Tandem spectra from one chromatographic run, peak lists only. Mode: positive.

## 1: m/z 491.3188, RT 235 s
strong (>30%): 491.320
medium (5-30%): 292.180 489.238 489.272
weak (<5%): 137.102 155.108 237.087 393.227 417.227 488.249

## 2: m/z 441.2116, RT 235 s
strong (>30%): 131.072 165.089 189.110 195.101 287.019 305.137 425.315 426.322 439.228 439.286

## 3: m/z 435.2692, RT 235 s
strong (>30%): 435.271
medium (5-30%): 319.155 377.228 433.216 433.257
weak (<5%): 125.096 141.087 317.171 417.255 433.183

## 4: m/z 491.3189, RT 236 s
strong (>30%): 491.318
medium (5-30%): 191.105 489.247
weak (<5%): 163.074 235.067 248.115 316.127 335.185 343.154 488.298

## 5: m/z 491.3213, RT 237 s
strong (>30%): 491.319
medium (5-30%): 489.258
weak (<5%): 121.103 143.106 145.102 189.089 225.103 291.132 435.270 489.180

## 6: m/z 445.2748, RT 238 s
strong (>30%): 445.275
medium (5-30%): 149.093 443.202 443.238
weak (<5%): 125.060 191.109 196.068 217.143 245.125 365.247

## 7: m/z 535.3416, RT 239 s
strong (>30%): 535.340
medium (5-30%): 107.090 435.275 533.302
weak (<5%): 211.099 216.101 233.105 379.210 387.198 477.283

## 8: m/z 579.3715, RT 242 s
strong (>30%): 577.336
medium (5-30%): 267.159 325.175 363.207 393.225 437.255 521.313 551.358 576.312 576.372

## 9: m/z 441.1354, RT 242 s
strong (>30%): 156.012 268.122 285.018 423.125 424.125 425.121 439.226 441.134
medium (5-30%): 139.117 287.014

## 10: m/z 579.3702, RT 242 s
strong (>30%): 577.334
medium (5-30%): 120.084 165.090 210.160 355.127 463.260 465.286 521.301 561.338 576.324

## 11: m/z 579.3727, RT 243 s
strong (>30%): 577.294 577.339
medium (5-30%): 375.222 379.207 419.279 459.269 463.271 465.301 499.322 521.308

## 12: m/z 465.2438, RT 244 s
strong (>30%): 123.045 127.072 249.112 462.245 463.230 463.265
medium (5-30%): 223.142 307.001 349.205 373.660

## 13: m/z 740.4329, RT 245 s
strong (>30%): 184.075 740.435
medium (5-30%): 185.078 351.216 421.174 572.113 702.832 722.417 737.427 738.419

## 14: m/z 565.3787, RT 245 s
strong (>30%): 563.351 565.374
medium (5-30%): 191.142 193.087 283.178 351.183 419.272 549.267 562.354 563.252

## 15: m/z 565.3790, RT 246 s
strong (>30%): 563.353 565.373
medium (5-30%): 155.110 266.117 301.153 377.198 389.238 447.195 547.350 563.303

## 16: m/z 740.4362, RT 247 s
strong (>30%): 184.073 740.429
medium (5-30%): 125.001 185.075 433.256 471.198 722.433 738.341 738.386 738.425

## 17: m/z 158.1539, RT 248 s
strong (>30%): 158.152
medium (5-30%): 84.964 106.992 107.026 111.041 116.004 137.097 141.078

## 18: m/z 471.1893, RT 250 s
strong (>30%): 471.191
medium (5-30%): 147.114 199.064 245.070 245.136 263.081 299.199 455.233 469.219 469.276

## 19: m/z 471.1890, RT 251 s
strong (>30%): 471.193
medium (5-30%): 125.096 167.105 227.063 227.130 245.071 251.090 263.081 319.107 468.259

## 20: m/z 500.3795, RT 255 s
strong (>30%): 117.091 125.098 131.069 155.106 175.135 223.135 483.350 484.364 498.220 498.263

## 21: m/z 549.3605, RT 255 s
strong (>30%): 549.363
medium (5-30%): 547.316 547.359
weak (<5%): 153.054 261.106 360.156 363.234 393.234 433.218 491.263

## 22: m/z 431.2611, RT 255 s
strong (>30%): 431.261
medium (5-30%): 235.125 411.277 429.213 429.270
weak (<5%): 215.057 307.188 333.203 413.204 415.238

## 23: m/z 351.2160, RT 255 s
strong (>30%): 351.215
medium (5-30%): 173.136 205.123 209.147 332.194 333.171 333.201 334.215 349.200 349.243

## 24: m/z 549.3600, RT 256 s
strong (>30%): 549.362
medium (5-30%): 335.187 547.351
weak (<5%): 141.093 325.166 349.196 493.314 531.344 546.352 547.401

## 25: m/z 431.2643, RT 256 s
strong (>30%): 431.262
weak (<5%): 143.098 199.136 245.128 264.113 315.155 335.214 429.159 429.221 429.249

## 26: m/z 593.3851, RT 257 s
strong (>30%): 593.384
medium (5-30%): 141.089 307.186 379.209 591.323 591.353
weak (<5%): 161.091 293.174 575.348 590.327

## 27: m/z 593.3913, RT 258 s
strong (>30%): 593.385
medium (5-30%): 379.207 533.273 591.310 591.349
weak (<5%): 151.076 245.137 267.153 337.199 391.212

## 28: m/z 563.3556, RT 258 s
strong (>30%): 561.339 563.350
medium (5-30%): 151.114 183.103 209.156 265.143 447.264 449.291 491.319 561.266

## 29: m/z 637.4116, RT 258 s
strong (>30%): 635.376 637.406
medium (5-30%): 140.125 329.132 351.213 435.240 617.324 634.363 634.412 635.297

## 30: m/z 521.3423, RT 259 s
strong (>30%): 519.298 519.326 521.343
medium (5-30%): 99.080 181.127 192.119 447.278 451.912 461.277 518.314

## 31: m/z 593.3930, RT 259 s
strong (>30%): 591.339 593.386
medium (5-30%): 209.151 233.157 243.150 301.115 351.212 435.239 535.285 590.337

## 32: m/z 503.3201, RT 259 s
strong (>30%): 503.317
medium (5-30%): 501.290 501.333
weak (<5%): 139.076 291.150 317.171 330.171 451.323 467.264 501.237

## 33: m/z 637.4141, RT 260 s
strong (>30%): 635.375 637.411
medium (5-30%): 139.070 163.113 390.243 617.290 619.369 634.351
weak (<5%): 328.089 353.183

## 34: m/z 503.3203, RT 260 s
strong (>30%): 503.319
medium (5-30%): 501.279
weak (<5%): 99.044 155.108 207.100 228.132 346.101 483.255 485.258 501.243

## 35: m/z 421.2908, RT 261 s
strong (>30%): 419.246 419.274
medium (5-30%): 123.037 163.105 200.089 258.979 272.147 361.231 403.286 419.176

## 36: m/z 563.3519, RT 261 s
strong (>30%): 561.339 563.353
medium (5-30%): 161.073 293.130 447.271 561.271
weak (<5%): 125.096 371.150 391.179 475.314

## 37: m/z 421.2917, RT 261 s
strong (>30%): 419.241 419.278 421.292
medium (5-30%): 204.822 237.156 361.232 403.283 404.289 407.241
weak (<5%): 407.124

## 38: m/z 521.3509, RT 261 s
strong (>30%): 519.329 521.345
medium (5-30%): 125.095 151.110 249.129 263.159 363.274 503.335 518.310 519.234

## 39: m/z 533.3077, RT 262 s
strong (>30%): 531.302 533.312
medium (5-30%): 171.082 307.151 307.187 385.206 419.256 435.257 517.312 531.245

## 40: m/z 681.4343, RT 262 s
strong (>30%): 681.442
medium (5-30%): 184.071 235.087 251.094 353.225 361.199 461.262 678.342 679.330 679.373

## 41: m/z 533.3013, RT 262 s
strong (>30%): 138.104 155.085 164.115 195.104 217.129 225.110 230.088 419.239 515.306 531.285

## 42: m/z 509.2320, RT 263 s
strong (>30%): 507.262 507.293 509.236
medium (5-30%): 153.091 184.075 193.160 373.237 471.336 488.307 489.362

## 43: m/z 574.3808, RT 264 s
strong (>30%): 125.095 129.072 139.076 143.107 209.151 259.170 270.153 373.206 521.358 571.334

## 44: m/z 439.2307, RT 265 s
strong (>30%): 439.229
medium (5-30%): 294.112 436.273 437.207 437.255 437.281
weak (<5%): 99.044 153.094 312.128 405.273

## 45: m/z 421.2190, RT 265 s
strong (>30%): 419.240 419.276 421.224
medium (5-30%): 211.098 213.105 233.115 259.169 347.193 391.222 403.230

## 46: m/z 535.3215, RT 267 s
strong (>30%): 533.312 535.324
medium (5-30%): 141.091 143.106 191.103 333.207 335.179 420.237 475.268 515.284

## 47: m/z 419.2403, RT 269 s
strong (>30%): 227.126 419.239
medium (5-30%): 155.108 182.049 245.142 361.239 379.680 399.241 417.216 417.259

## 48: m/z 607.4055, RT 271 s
strong (>30%): 607.403
medium (5-30%): 223.161 227.134 267.153 391.119 449.260 587.319 605.247 605.330 605.391

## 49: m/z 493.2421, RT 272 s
strong (>30%): 491.266 491.299 493.240
medium (5-30%): 119.086 123.083 133.103 199.149 291.161 399.294 490.297

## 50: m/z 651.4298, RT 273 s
strong (>30%): 651.430
medium (5-30%): 171.123 293.179 307.166 335.181 349.173 351.212 391.212 648.359 649.357

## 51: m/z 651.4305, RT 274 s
strong (>30%): 651.428
medium (5-30%): 124.049 153.095 337.199 648.347 648.398 649.357 649.392
weak (<5%): 345.139 404.180

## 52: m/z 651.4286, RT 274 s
strong (>30%): 651.430
medium (5-30%): 648.325 648.378 649.362 649.416
weak (<5%): 292.157 331.190 381.219 449.248 649.283

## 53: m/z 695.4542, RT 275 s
strong (>30%): 695.456
medium (5-30%): 135.080 249.102 288.155 423.275 491.270 641.377 692.432 693.381 693.433

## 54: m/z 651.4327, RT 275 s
strong (>30%): 651.434
medium (5-30%): 127.077 265.099 435.235 535.283 591.327 648.326 648.373 649.363 649.415

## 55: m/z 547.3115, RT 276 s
strong (>30%): 333.171 401.217 529.301 544.331 545.266 545.330
medium (5-30%): 157.085 213.111 227.128 323.186

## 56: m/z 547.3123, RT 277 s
strong (>30%): 227.128 387.202 545.340
medium (5-30%): 105.071 245.137 251.135 361.233 511.305 529.293 545.274

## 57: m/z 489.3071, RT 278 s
strong (>30%): 489.305
medium (5-30%): 487.305
weak (<5%): 99.047 125.094 157.109 185.097 316.197 431.174 453.255 464.237

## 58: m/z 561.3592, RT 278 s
strong (>30%): 561.354
medium (5-30%): 125.096 225.819 406.223 445.260 447.273 505.308 543.323 558.424 559.325

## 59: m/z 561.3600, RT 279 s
strong (>30%): 505.312 559.323
medium (5-30%): 93.070 205.133 371.244 505.336 541.300 545.347 558.290 558.389

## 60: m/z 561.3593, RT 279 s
strong (>30%): 559.321 561.352
medium (5-30%): 447.266 505.320
weak (<5%): 115.073 251.167 323.183 448.285 503.303 558.292

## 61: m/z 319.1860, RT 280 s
strong (>30%): 301.216 319.190
medium (5-30%): 109.067 200.109 221.141 253.142 255.210 273.093 299.675 317.207

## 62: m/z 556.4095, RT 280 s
strong (>30%): 143.104 167.111 227.128 227.163 245.138 351.253 521.347 522.363 523.365 553.310

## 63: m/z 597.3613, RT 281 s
strong (>30%): 595.337 597.360
medium (5-30%): 159.119 167.109 375.280 393.224 409.264 437.250 535.253 594.351

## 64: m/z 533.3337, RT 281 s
strong (>30%): 184.074 227.132 245.138 259.172 373.223 391.211 417.230 515.321 531.292 531.367

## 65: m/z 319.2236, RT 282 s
strong (>30%): 319.226
medium (5-30%): 109.072 110.105 119.088 125.095 185.035 219.094 301.181 317.170 317.211

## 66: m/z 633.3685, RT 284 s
strong (>30%): 631.346 633.363
medium (5-30%): 81.068 309.162 387.247 471.251 482.666 630.305 631.291 631.403

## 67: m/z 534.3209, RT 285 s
strong (>30%): 184.075 518.325 531.306 531.366 534.326
medium (5-30%): 104.106 319.192 417.227 515.296 532.294

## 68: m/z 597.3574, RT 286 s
strong (>30%): 595.343 597.360
medium (5-30%): 123.079 143.106 167.069 187.147 267.128 407.248 594.341 595.286

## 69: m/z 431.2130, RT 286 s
strong (>30%): 133.065 297.136
medium (5-30%): 85.106 134.055 181.133 215.143 377.211 395.283 429.216 429.266

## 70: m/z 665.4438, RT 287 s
strong (>30%): 663.399 665.447
medium (5-30%): 183.100 228.127 311.148 401.233 627.337 629.341 663.312 663.459

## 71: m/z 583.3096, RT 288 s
strong (>30%): 583.307
medium (5-30%): 123.083 395.206 409.227 580.353 581.288 581.343
weak (<5%): 126.096 423.197 484.304

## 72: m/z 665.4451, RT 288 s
strong (>30%): 665.445
medium (5-30%): 149.103 349.173 368.201 485.303 505.266 662.399 662.486 663.322 663.417

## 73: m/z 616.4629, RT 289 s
strong (>30%): 245.939 247.933 287.950 351.965 413.975 477.990 540.007 558.023 613.321 616.456

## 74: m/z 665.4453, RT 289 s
strong (>30%): 665.445
medium (5-30%): 663.327 663.395
weak (<5%): 145.102 155.107 161.058 184.075 253.178 351.223 662.326

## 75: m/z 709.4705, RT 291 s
strong (>30%): 709.468
medium (5-30%): 706.456 707.346 707.396 707.458
weak (<5%): 109.093 219.135 264.154 381.413 707.425

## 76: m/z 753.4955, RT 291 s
strong (>30%): 753.497
medium (5-30%): 153.088 175.100 253.149 417.262 701.436 737.401 749.430 750.413 751.434

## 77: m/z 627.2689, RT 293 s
strong (>30%): 624.037 625.034 627.274
medium (5-30%): 227.060 245.072 439.165 623.430 624.343 624.423 625.335

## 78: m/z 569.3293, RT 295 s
strong (>30%): 569.327
medium (5-30%): 119.088 137.098 189.111 381.228 387.222 409.220 553.320 566.366 567.314

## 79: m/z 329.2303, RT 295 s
strong (>30%): 329.232
medium (5-30%): 97.100 129.071 199.078 211.119 213.018 231.110 253.210 274.166 311.216

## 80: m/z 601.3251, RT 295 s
strong (>30%): 117.093 227.128 413.223 415.233 583.312
medium (5-30%): 233.175 245.138 414.215 584.313 599.321

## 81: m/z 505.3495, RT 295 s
strong (>30%): 503.302 503.327 505.348
medium (5-30%): 99.077 143.106 211.143 233.066 279.167 317.178 502.284

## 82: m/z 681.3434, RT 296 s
strong (>30%): 681.350
medium (5-30%): 493.237 678.316 678.389 679.327 679.401
weak (<5%): 99.988 211.098 221.149 371.204

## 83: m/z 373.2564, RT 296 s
strong (>30%): 373.258
medium (5-30%): 95.084 97.063 109.104 127.105 155.098 201.165 223.042 371.279
weak (<5%): 149.115

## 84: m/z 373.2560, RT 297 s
strong (>30%): 373.257
medium (5-30%): 93.072 234.144 269.136 275.161 281.171 298.156 319.252 339.671 369.017

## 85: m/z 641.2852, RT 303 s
strong (>30%): 227.126 639.344 641.284
medium (5-30%): 81.068 245.067 282.137 453.179 454.174 625.318 638.320

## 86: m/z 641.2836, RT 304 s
strong (>30%): 227.127 453.180 641.289
medium (5-30%): 227.056 245.067 263.079 471.187 625.347 639.339 639.400

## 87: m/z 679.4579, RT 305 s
strong (>30%): 679.461
medium (5-30%): 677.405
weak (<5%): 184.074 415.235 425.366 459.244 493.237 501.223 501.348 511.311

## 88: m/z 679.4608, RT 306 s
strong (>30%): 679.460
weak (<5%): 189.112 437.201 503.305 623.342 676.367 676.411 677.346 677.385 677.427

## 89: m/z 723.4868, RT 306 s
strong (>30%): 723.490
medium (5-30%): 184.071 720.398 721.433
weak (<5%): 171.112 230.112 550.306 704.394 720.488 721.354

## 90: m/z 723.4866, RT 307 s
strong (>30%): 723.484
medium (5-30%): 184.075 720.411 721.381 721.417
weak (<5%): 149.099 169.112 375.269 399.180 409.248

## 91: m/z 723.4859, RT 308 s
strong (>30%): 723.485
medium (5-30%): 721.371 721.433
weak (<5%): 135.115 184.074 267.161 396.315 533.312 689.412 720.439

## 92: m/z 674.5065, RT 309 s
strong (>30%): 175.132 674.502
medium (5-30%): 117.087 121.103 233.177 325.213 363.218 657.484 671.357 672.371

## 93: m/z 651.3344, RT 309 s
strong (>30%): 649.360 651.336
medium (5-30%): 117.087 167.103 184.076 217.108 253.074 335.217 437.240 649.295

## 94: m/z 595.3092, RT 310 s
strong (>30%): 593.331 593.366 595.311
medium (5-30%): 151.110 227.130 335.217 407.198 577.364 579.352 592.356

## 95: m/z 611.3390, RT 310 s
strong (>30%): 609.324 611.339
medium (5-30%): 156.091 177.101 199.025 307.157 331.194 409.223 608.347 609.404

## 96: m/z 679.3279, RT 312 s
strong (>30%): 184.072 677.393 677.446 679.334
medium (5-30%): 143.083 337.171 415.236 437.218 491.224 676.410

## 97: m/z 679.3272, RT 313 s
strong (>30%): 677.388 677.446 679.326
medium (5-30%): 123.044 143.106 184.074 311.133 320.241 471.280 677.343

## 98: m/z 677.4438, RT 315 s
strong (>30%): 677.443
medium (5-30%): 184.076 219.173 657.406 675.391
weak (<5%): 125.095 173.098 267.199 307.152 675.333

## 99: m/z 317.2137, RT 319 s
strong (>30%): 317.210
medium (5-30%): 137.096 181.156 225.042 263.242 271.210 281.251 299.260 300.291 315.173

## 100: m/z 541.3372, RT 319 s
strong (>30%): 143.106 227.126 369.222 399.239 541.341
medium (5-30%): 125.095 353.228 400.242 521.350 523.368
